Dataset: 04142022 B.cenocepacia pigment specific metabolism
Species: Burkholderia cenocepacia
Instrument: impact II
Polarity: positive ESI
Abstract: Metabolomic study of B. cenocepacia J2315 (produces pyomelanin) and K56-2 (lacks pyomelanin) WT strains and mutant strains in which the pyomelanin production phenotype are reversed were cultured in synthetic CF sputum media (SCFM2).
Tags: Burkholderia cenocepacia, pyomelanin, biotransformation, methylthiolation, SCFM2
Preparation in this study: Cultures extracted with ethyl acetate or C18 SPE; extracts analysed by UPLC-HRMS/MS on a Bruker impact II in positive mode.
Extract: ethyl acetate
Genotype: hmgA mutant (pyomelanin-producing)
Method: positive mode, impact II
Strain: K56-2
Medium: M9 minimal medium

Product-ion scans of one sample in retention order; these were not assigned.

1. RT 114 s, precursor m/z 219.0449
115.031|52 143.039|158 171.039|46 172.037|999 201.035|258 219.046|557

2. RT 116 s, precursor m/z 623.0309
125.991|134 269.936|137 289.942|140 290.926|115 291.940|125 331.954|235 333.951|110 351.961|174 393.970|354 395.964|111 413.976|294 415.973|206 455.988|276 475.994|304 477.991|466 540.006|752 558.017|286 623.032|999

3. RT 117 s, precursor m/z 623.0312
125.991|123 269.936|173 289.945|166 290.928|97 292.923|99 331.954|209 351.961|161 393.971|418 413.976|188 415.973|207 455.987|303 475.994|304 477.990|332 540.008|773 558.016|198 623.032|999

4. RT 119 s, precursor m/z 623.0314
125.991|165 289.944|176 290.929|131 331.954|225 351.959|181 373.964|108 393.971|494 413.977|315 415.972|169 455.988|307 475.992|310 477.988|416 540.006|776 558.015|314 623.031|999

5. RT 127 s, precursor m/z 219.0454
115.031|52 143.039|198 172.037|999 201.035|290 219.046|659

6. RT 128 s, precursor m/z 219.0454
115.030|75 143.039|196 171.035|57 172.037|999 173.043|33 174.034|32 201.035|200 219.046|375

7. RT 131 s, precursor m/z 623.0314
125.992|90 289.943|125 290.928|120 291.940|108 331.954|208 351.957|125 353.956|110 393.972|365 413.979|221 415.973|209 455.988|226 475.993|247 477.989|379 540.007|735 558.018|262 623.031|999

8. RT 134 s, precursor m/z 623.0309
125.992|93 269.940|107 289.944|193 331.956|202 351.960|170 393.971|413 413.978|192 415.972|208 455.989|251 475.995|260 477.990|322 540.006|665 541.012|116 558.017|222 623.032|999

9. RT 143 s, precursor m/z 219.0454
115.031|64 143.039|182 171.036|51 172.037|999 174.032|43 201.035|214 219.046|467

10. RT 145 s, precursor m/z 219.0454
115.030|59 143.039|171 171.037|52 172.037|999 173.041|41 174.032|36 201.036|206 219.046|515

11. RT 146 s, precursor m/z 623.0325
289.944|191 311.948|103 331.953|198 351.960|220 353.955|130 393.972|432 413.977|295 415.971|196 455.987|207 475.994|253 477.990|458 540.006|751 541.010|133 558.016|276 623.033|999

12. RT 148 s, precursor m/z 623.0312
125.992|106 269.936|126 289.943|144 290.927|105 291.938|107 311.949|109 331.953|248 333.950|136 351.959|125 393.972|397 413.978|261 415.973|233 455.987|246 475.994|275 477.989|386 540.007|872 558.017|330 623.032|999

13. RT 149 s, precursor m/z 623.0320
125.992|114 186.962|107 269.936|113 287.949|98 289.943|203 331.955|229 351.962|187 393.971|354 413.977|259 415.971|228 455.987|320 475.995|283 477.990|354 540.008|856 558.018|348 623.032|999

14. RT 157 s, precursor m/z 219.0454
115.031|57 143.038|198 171.038|48 172.037|999 201.035|170 219.046|612

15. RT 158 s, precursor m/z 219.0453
115.031|72 143.038|176 171.036|38 172.037|999 173.041|32 174.033|34 201.035|152 219.045|403

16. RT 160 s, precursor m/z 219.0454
115.031|67 143.039|179 171.036|54 172.037|999 173.039|39 174.033|32 201.036|201 219.046|432

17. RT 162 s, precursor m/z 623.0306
269.938|124 289.942|218 331.953|287 351.961|217 393.971|336 413.977|242 415.974|161 455.988|293 475.994|305 477.989|411 540.008|808 558.016|253 623.032|999

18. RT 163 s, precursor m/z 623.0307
289.945|159 291.938|130 331.955|257 351.960|165 393.972|311 413.979|217 415.973|178 455.989|275 475.994|367 477.990|401 540.008|838 558.016|303 623.033|999

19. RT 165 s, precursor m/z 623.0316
125.991|144 289.944|153 290.929|124 331.955|201 393.972|362 413.978|287 415.974|203 455.990|318 475.995|339 477.990|392 540.006|812 558.019|256 623.032|999

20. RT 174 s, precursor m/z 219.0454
115.031|63 143.038|202 171.037|51 172.037|999 173.041|41 174.033|31 201.035|195 219.046|429

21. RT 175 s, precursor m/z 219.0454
115.031|67 143.039|186 171.036|46 172.037|999 173.041|40 174.034|41 201.035|194 219.046|421

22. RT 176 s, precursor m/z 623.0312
125.992|180 269.939|179 289.943|215 290.927|182 329.958|158 331.955|275 351.961|242 353.959|146 393.970|492 413.977|235 415.974|254 455.988|347 475.993|369 477.989|541 540.008|954 558.015|309 623.031|999

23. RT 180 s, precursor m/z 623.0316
125.992|83 329.959|115 331.952|229 351.961|178 393.971|341 413.977|245 415.974|219 455.990|289 475.992|246 477.992|435 540.006|683 558.019|235 623.031|999

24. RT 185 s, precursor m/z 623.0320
289.943|169 290.926|120 331.954|314 351.960|152 393.971|402 413.975|200 415.972|210 455.988|316 475.995|346 477.989|404 540.005|796 558.017|352 623.031|999

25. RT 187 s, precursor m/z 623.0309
125.992|113 269.937|155 289.943|130 291.943|132 331.953|246 351.960|176 353.956|124 393.970|414 413.977|205 415.974|223 455.986|361 475.995|231 477.991|387 540.007|800 558.016|342 623.033|999

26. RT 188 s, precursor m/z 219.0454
115.031|52 120.080|21 143.039|178 171.037|47 172.037|999 173.041|39 174.033|28 201.035|220 219.046|554

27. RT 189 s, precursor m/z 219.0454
115.031|82 143.039|211 171.038|44 172.037|999 173.040|36 174.033|35 201.035|213 219.046|457

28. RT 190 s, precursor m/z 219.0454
115.031|61 143.039|213 171.037|52 172.037|999 173.042|38 174.033|39 201.036|211 219.046|476

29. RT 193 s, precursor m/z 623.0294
125.991|108 289.944|221 291.940|107 331.953|240 351.960|174 393.970|419 413.975|221 415.973|198 455.986|305 475.994|348 477.989|358 540.006|792 558.017|309 623.030|999

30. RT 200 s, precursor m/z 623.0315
125.992|82 267.943|59 269.938|110 274.933|67 289.944|149 290.928|93 291.940|81 311.949|71 329.960|83 331.955|238 333.951|81 351.961|175 352.946|58 353.957|82 373.966|89 393.971|421 395.968|87 413.978|285 415.974|227 455.989|336 457.986|100 475.996|405 477.991|539 478.992|74 540.008|999 541.011|119 558.019|373 623.034|325

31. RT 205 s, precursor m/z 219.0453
115.031|61 143.039|189 171.037|50 172.037|999 173.041|35 174.033|34 201.035|210 219.046|421

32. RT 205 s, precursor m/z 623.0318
331.954|203 351.960|173 393.970|318 413.979|186 415.975|177 455.989|288 475.993|298 477.988|305 540.007|626 558.018|265 623.030|999

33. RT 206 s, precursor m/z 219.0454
115.031|57 143.039|156 171.037|50 172.037|999 173.040|32 174.033|33 201.035|213 219.046|392

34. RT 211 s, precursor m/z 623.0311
289.944|197 291.939|140 331.952|204 393.970|411 413.976|324 415.974|246 455.987|262 475.996|270 477.989|475 540.005|793 558.015|300 623.032|999

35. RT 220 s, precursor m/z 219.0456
115.031|41 143.039|95 171.037|52 172.037|999 173.041|33 174.033|31 201.036|170 219.046|433

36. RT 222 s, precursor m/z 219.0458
115.031|70 143.039|112 171.035|54 172.037|999 174.033|38 201.036|170 219.046|454

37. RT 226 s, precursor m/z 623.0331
289.943|147 290.929|129 331.954|280 351.961|172 393.972|418 413.976|198 415.974|250 455.990|287 475.994|293 477.990|418 540.006|772 558.018|281 623.032|999

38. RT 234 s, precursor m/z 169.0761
115.054|171 169.076|999

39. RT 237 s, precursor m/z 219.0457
115.031|55 143.038|86 171.034|68 172.037|999 201.034|109 219.046|702

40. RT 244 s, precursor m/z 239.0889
141.023|87 175.999|176 190.986|60 204.997|243 220.020|999 239.089|245

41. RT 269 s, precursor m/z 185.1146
115.054|239 142.065|58 168.068|48 183.092|999 185.115|114

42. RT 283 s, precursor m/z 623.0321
289.944|144 290.927|137 331.953|189 351.962|212 393.971|337 413.976|201 415.973|184 455.988|221 475.995|356 477.990|484 540.008|780 623.030|999

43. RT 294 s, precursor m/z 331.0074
172.037|28 189.007|33 217.003|44 218.004|147 219.013|76 220.021|342 230.006|47 231.012|36 232.021|52 233.999|53 250.964|49 251.972|64 263.991|45 265.988|294 266.981|176 267.976|83 268.976|999 269.981|39 270.970|39 282.002|66 283.999|450 311.003|76 312.997|429 329.013|34 331.007|231

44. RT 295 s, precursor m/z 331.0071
189.007|40 217.004|67 218.005|168 219.013|72 220.021|384 230.008|55 232.020|57 234.001|80 251.974|57 263.993|54 265.988|250 266.981|172 267.980|67 268.975|999 269.977|41 282.004|81 284.000|449 311.001|57 312.997|439 329.013|52 331.008|261

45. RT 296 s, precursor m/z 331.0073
189.006|48 218.005|166 219.013|102 220.021|346 230.006|67 232.020|72 234.000|68 251.973|75 265.990|283 266.981|166 268.976|999 270.973|50 282.004|92 283.999|440 311.002|61 312.998|458 331.008|233

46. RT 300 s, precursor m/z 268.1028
134.046|38 135.043|24 171.033|78 172.037|32 174.053|58 175.998|26 182.049|147 183.048|67 184.044|60 185.044|37 204.997|81 220.020|999 221.023|36 222.017|42 249.019|77 250.031|21 266.107|103 268.102|37

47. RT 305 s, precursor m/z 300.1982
102.091|163 175.044|371 193.001|315 203.998|551 205.003|336 206.010|218 218.980|164 225.961|314 232.997|186 234.004|220 238.977|566 240.985|999 247.012|530 248.019|276 268.979|356 282.997|866 284.003|692

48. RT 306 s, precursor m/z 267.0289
171.033|93 172.037|50 174.053|71 175.999|45 184.038|33 185.045|24 204.997|109 206.004|20 218.025|62 219.021|44 220.021|999 221.023|37 222.017|31 249.019|51 265.034|25 267.029|445

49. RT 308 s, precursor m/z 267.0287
171.033|77 172.037|42 174.053|56 175.999|44 184.038|21 185.044|29 204.997|115 206.004|24 218.025|65 219.020|51 220.021|999 221.023|39 222.017|30 233.995|24 249.019|59 265.034|31 267.030|454

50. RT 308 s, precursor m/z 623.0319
269.936|150 331.955|283 393.970|465 413.976|235 415.973|260 455.988|283 475.995|324 477.990|491 540.007|785 558.018|280 623.033|999

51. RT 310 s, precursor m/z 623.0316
125.992|147 269.936|152 331.954|277 351.960|223 393.971|408 413.978|176 455.988|225 475.995|303 477.989|415 540.008|652 558.015|272 623.030|999
